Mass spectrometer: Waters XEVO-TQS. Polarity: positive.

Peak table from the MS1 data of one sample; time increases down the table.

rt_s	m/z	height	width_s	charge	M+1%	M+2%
342	265.539	1.1e7	12	-	-	-
342	292.753	1.0e7	77	-	-	-
342	265.603	1.0e7	8	-	-	-
342	265.667	8.8e6	14	-	-	-
342	117.931	6.6e6	12	-	-	-
342	293.714	6.3e6	27	-	-	-
342	177.681	6.0e6	33	-	-	-
342	227.246	6.0e6	29	-	-	-
344	148.991	8.8e6	18	-	-	-
344	148.671	6.9e6	16	-	-	-
344	149.248	6.6e6	12	-	-	-
344	238.196	6.0e6	22	-	-	-
344	311.322	5.6e6	10	-	-	-
344	181.780	5.4e6	33	-	-	-
344	55.937	5.2e6	31	-	-	-
344	227.054	5.1e6	33	-	-	-
344	311.130	4.4e6	8	-	-	-
346	99.807	1.1e7	75	-	-	-
348	99.871	1.2e7	77	-	-	-
348	293.457	9.6e6	61	-	-	-
348	178.450	7.1e6	104	-	-	-
348	216.808	4.7e6	18	-	-	-
350	309.017	3.1e7	8	-	-	-
350	309.273	3.0e7	8	-	-	-
350	309.081	2.8e7	8	-	-	-
350	309.145	2.8e7	8	-	-	-
350	308.825	2.7e7	8	-	-	-
350	308.697	2.6e7	8	-	-	-
350	309.337	2.6e7	8	-	-	-
350	309.209	2.6e7	8	-	-	-
350	308.889	2.5e7	8	-	-	-
350	309.401	2.4e7	8	-	-	-
350	308.953	2.4e7	8	-	-	-
350	308.761	2.2e7	8	-	-	-
350	309.465	2.2e7	8	-	-	-
350	309.530	2.1e7	8	-	-	-
350	308.633	2.0e7	8	-	-	-
350	309.594	1.5e7	6	-	-	-
350	343.210	1.5e7	12	-	-	-
350	309.658	1.4e7	8	-	-	-
